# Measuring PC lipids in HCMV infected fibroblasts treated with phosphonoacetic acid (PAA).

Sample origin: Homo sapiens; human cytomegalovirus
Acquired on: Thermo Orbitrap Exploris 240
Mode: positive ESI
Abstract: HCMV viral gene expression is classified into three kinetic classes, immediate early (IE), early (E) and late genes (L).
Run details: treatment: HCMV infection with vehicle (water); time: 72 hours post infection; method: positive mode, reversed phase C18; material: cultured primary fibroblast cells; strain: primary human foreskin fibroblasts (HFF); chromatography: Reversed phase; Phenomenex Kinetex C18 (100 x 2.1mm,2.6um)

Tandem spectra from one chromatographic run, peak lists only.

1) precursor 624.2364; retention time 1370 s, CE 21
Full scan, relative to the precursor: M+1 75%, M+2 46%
picco 221.084: 584
picco 239.095: 363
picco 261.781: 342
picco 295.104: 588
picco 366.222: 346
picco 624.236: 999

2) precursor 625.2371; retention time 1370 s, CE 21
picco 79.016: 463
picco 110.853: 477
picco 310.338: 480
picco 625.235: 999

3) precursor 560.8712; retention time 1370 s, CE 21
picco 77.882: 171
picco 89.060: 145
picco 94.920: 147
picco 128.115: 147
picco 161.202: 140
picco 203.086: 999
picco 334.707: 147
picco 346.273: 154
picco 410.364: 147
picco 429.273: 139
picco 447.902: 129
picco 473.378: 154

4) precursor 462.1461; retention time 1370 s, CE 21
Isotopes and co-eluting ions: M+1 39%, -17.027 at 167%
picco 55.032: 676
picco 65.900: 999
picco 215.751: 739
picco 262.965: 826
picco 420.391: 769

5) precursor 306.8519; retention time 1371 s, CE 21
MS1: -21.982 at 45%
picco 65.880: 175
picco 109.441: 214
picco 143.492: 190
picco 163.740: 191
picco 164.920: 703
picco 178.461: 189
picco 179.742: 198
picco 201.667: 217
picco 274.122: 214
picco 306.852: 999

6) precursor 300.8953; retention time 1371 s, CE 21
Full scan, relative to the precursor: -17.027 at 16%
picco 80.942: 619
picco 164.920: 999

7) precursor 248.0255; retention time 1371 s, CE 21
picco 81.013: 74
picco 152.097: 74
picco 174.973: 191
picco 248.025: 999

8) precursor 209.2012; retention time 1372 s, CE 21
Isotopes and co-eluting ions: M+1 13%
picco 149.023: 22
picco 203.085: 70
picco 209.201: 999

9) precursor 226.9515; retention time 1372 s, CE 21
picco 90.977: 999
picco 91.062: 365
picco 154.159: 423
picco 158.964: 434

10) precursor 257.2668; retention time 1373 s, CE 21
picco 51.049: 46
picco 91.960: 54
picco 174.081: 45
picco 176.215: 44
picco 257.267: 999

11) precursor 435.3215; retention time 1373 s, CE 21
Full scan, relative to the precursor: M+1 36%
picco 50.565: 831
picco 92.130: 925
picco 120.093: 923
picco 148.217: 999
picco 267.635: 947
picco 354.103: 864

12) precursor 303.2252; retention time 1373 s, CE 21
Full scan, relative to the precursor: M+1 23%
picco 52.906: 262
picco 90.046: 278
picco 102.128: 999
picco 132.970: 257
picco 145.102: 270
picco 182.886: 265

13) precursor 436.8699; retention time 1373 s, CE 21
picco 58.047: 160
picco 88.920: 172
picco 133.074: 162
picco 164.921: 421
picco 203.085: 999
picco 300.896: 210

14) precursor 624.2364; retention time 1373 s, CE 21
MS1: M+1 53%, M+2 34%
picco 74.909: 845
picco 90.070: 838
picco 95.067: 797
picco 100.102: 759
picco 120.913: 631
picco 138.857: 719
picco 176.968: 678
picco 251.781: 760
picco 387.472: 662
picco 445.979: 719
picco 619.472: 999

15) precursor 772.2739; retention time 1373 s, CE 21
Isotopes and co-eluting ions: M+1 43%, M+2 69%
picco 125.905: 570
picco 438.865: 595
picco 664.038: 626
picco 701.640: 508
picco 772.276: 999

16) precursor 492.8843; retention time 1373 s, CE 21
picco 75.952: 61
picco 102.128: 999
picco 117.053: 59
picco 151.040: 54
picco 158.964: 129
picco 245.291: 55
picco 492.885: 84

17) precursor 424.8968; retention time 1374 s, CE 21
picco 128.875: 380
picco 158.964: 999
picco 170.089: 470
picco 247.014: 394
picco 424.897: 694

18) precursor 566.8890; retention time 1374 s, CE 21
picco 88.939: 797
picco 111.032: 678
picco 136.863: 747
picco 197.189: 999
picco 259.735: 728
picco 396.417: 738

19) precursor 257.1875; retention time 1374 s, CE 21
picco 55.012: 55
picco 85.941: 56
picco 115.042: 55
picco 130.891: 49
picco 257.187: 999

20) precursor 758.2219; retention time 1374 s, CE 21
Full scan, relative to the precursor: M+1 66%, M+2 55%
picco 149.045: 44
picco 155.850: 20
picco 167.055: 45
picco 184.073: 24
picco 203.950: 22
picco 221.085: 45
picco 225.043: 49
picco 228.993: 22
picco 239.095: 68
picco 245.951: 27
picco 281.051: 74
picco 299.062: 297
picco 341.018: 43
picco 355.070: 105
picco 359.028: 157
picco 378.262: 25
picco 415.037: 84
picco 429.088: 71
picco 503.107: 71
picco 612.807: 23
picco 758.222: 999

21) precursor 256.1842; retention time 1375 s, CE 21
picco 66.986: 9
picco 67.086: 8
picco 73.985: 8
picco 125.107: 13
picco 137.860: 9
picco 194.009: 112
picco 195.013: 10
picco 203.086: 52
picco 231.169: 9
picco 256.184: 999

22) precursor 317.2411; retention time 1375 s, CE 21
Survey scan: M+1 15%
picco 51.536: 350
picco 59.165: 354
picco 60.959: 317
picco 76.224: 301
picco 89.713: 304
picco 97.230: 319
picco 102.128: 999
picco 133.645: 353
picco 189.342: 320

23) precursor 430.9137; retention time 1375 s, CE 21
picco 65.945: 198
picco 67.053: 194
picco 78.008: 201
picco 158.964: 847
picco 203.085: 999
picco 237.093: 223
picco 294.878: 231
picco 315.236: 199

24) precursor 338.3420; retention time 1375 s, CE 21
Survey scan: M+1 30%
picco 82.931: 119
picco 93.060: 100
picco 156.874: 101
picco 223.108: 95
picco 326.944: 94
picco 338.341: 999

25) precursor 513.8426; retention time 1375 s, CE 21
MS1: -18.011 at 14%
picco 102.881: 139
picco 111.149: 144
picco 119.102: 150
picco 203.085: 999
picco 289.855: 156

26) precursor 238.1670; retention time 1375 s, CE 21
picco 131.086: 166
picco 132.089: 153
picco 181.098: 57
picco 203.086: 295
picco 238.167: 999

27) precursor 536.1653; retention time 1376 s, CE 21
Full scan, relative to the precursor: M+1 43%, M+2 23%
picco 61.951: 139
picco 203.086: 999
picco 281.050: 182
picco 299.062: 280
picco 342.168: 167
picco 372.934: 176
picco 451.168: 161
picco 494.223: 173
picco 536.166: 514

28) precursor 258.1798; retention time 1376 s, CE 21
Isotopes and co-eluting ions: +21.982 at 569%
picco 73.972: 200
picco 196.005: 266
picco 217.181: 198
picco 258.179: 999

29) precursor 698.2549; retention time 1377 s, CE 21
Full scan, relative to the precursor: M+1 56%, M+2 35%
picco 101.882: 142
picco 221.085: 296
picco 239.094: 288
picco 295.104: 279
picco 318.682: 141
picco 336.876: 139
picco 369.120: 217
picco 369.321: 129
picco 544.943: 148
picco 698.254: 999

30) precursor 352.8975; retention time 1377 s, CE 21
picco 80.948: 166
picco 105.136: 159
picco 202.077: 999
picco 203.085: 227
picco 250.200: 191
picco 274.731: 200
picco 278.308: 163
picco 310.336: 164

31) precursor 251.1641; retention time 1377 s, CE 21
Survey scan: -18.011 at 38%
picco 61.019: 120
picco 112.014: 123
picco 154.019: 130
picco 202.078: 692
picco 223.075: 188
picco 251.164: 999

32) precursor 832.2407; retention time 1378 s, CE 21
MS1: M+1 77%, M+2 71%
picco 146.060: 55
picco 189.857: 56
picco 201.008: 55
picco 202.078: 264
picco 221.084: 141
picco 239.095: 128
picco 281.051: 142
picco 299.061: 66
picco 355.070: 654
picco 359.028: 75
picco 438.106: 58
picco 441.962: 68
picco 445.475: 54
picco 472.484: 61
picco 503.107: 81
picco 617.156: 58
picco 635.207: 73
picco 832.240: 999

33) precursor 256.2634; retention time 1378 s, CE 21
picco 58.903: 10
picco 121.071: 10
picco 125.107: 14
picco 135.118: 11
picco 194.009: 138
picco 202.077: 51
picco 203.085: 10
picco 256.263: 999

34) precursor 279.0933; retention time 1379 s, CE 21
picco 57.070: 128
picco 78.014: 81
picco 80.919: 86
picco 81.928: 101
picco 136.101: 96
picco 149.023: 999
picco 153.976: 85
picco 167.034: 225
picco 202.078: 452
picco 203.081: 122
picco 223.074: 106
picco 251.071: 101
picco 279.092: 509

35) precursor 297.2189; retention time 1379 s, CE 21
picco 97.865: 162
picco 106.894: 154
picco 125.107: 232
picco 133.163: 158
picco 186.864: 172
picco 202.078: 999
picco 207.185: 222
picco 208.189: 494
picco 223.281: 170
picco 297.219: 931

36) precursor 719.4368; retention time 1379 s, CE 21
picco 82.027: 176
picco 163.048: 187
picco 169.975: 168
picco 202.078: 999
picco 517.289: 171
picco 565.389: 176
picco 607.652: 171

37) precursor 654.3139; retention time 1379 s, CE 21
picco 68.988: 142
picco 72.000: 148
picco 83.910: 169
picco 84.915: 155
picco 89.873: 153
picco 130.007: 150
picco 166.061: 154
picco 202.078: 999
picco 203.086: 172
picco 308.200: 155

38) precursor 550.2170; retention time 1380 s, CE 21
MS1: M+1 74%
picco 209.132: 791
picco 211.466: 999
picco 460.272: 892

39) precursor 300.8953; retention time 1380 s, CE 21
picco 60.000: 297
picco 72.034: 308
picco 75.893: 314
picco 97.081: 320
picco 129.873: 274
picco 164.921: 999
picco 184.118: 275

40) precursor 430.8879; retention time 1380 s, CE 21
picco 96.066: 240
picco 133.989: 162
picco 141.935: 189
picco 158.964: 999
picco 257.994: 199
picco 312.782: 196
picco 430.886: 262

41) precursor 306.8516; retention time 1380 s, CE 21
picco 51.073: 282
picco 66.080: 281
picco 78.028: 272
picco 164.920: 866
picco 202.090: 578
picco 242.935: 300
picco 263.228: 306
picco 306.852: 999

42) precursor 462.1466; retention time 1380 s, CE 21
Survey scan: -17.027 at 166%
picco 98.105: 126
picco 203.085: 999
picco 362.808: 130
picco 372.690: 141

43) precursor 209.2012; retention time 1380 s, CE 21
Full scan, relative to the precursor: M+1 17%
picco 84.984: 13
picco 149.023: 24
picco 209.201: 999

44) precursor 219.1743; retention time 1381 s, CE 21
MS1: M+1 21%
picco 80.945: 72
picco 113.972: 59
picco 116.090: 67
picco 126.926: 65
picco 219.174: 999

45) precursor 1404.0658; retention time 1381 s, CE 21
picco 192.869: 152
picco 203.085: 999
picco 310.061: 148
picco 438.914: 182
picco 720.348: 211
picco 1018.878: 170
picco 1138.987: 162
picco 1215.160: 150
picco 1260.922: 155
picco 1341.188: 212

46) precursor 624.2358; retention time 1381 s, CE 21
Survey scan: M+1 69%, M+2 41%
picco 120.099: 519
picco 225.043: 678
picco 332.403: 510
picco 450.175: 487
picco 624.233: 999

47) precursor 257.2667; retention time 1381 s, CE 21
picco 72.965: 54
picco 76.952: 53
picco 149.975: 60
picco 195.013: 107
picco 257.267: 999

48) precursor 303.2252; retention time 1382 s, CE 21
picco 52.576: 265
picco 59.160: 283
picco 63.825: 221
picco 70.230: 253
picco 75.142: 256
picco 77.611: 235
picco 87.129: 250
picco 89.721: 252
picco 91.548: 249
picco 102.128: 999
picco 123.664: 288
picco 140.827: 326
picco 168.255: 258
picco 170.344: 250
picco 215.783: 255
picco 245.481: 248

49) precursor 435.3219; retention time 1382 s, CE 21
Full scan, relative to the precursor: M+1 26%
picco 73.978: 858
picco 76.894: 936
picco 84.886: 844
picco 104.056: 886
picco 155.192: 722
picco 164.213: 837
picco 229.067: 796
picco 330.023: 999
picco 341.879: 844
picco 346.884: 865
picco 353.654: 884
picco 416.797: 856

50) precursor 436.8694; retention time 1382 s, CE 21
picco 119.073: 168
picco 164.921: 355
picco 201.975: 142
picco 203.085: 999
picco 247.797: 140
picco 261.797: 138
picco 285.085: 126
picco 319.845: 164
picco 343.663: 154

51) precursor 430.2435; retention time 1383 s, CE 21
picco 53.039: 204
picco 158.964: 999
picco 159.901: 208
picco 294.879: 242
picco 296.368: 224
picco 327.676: 238
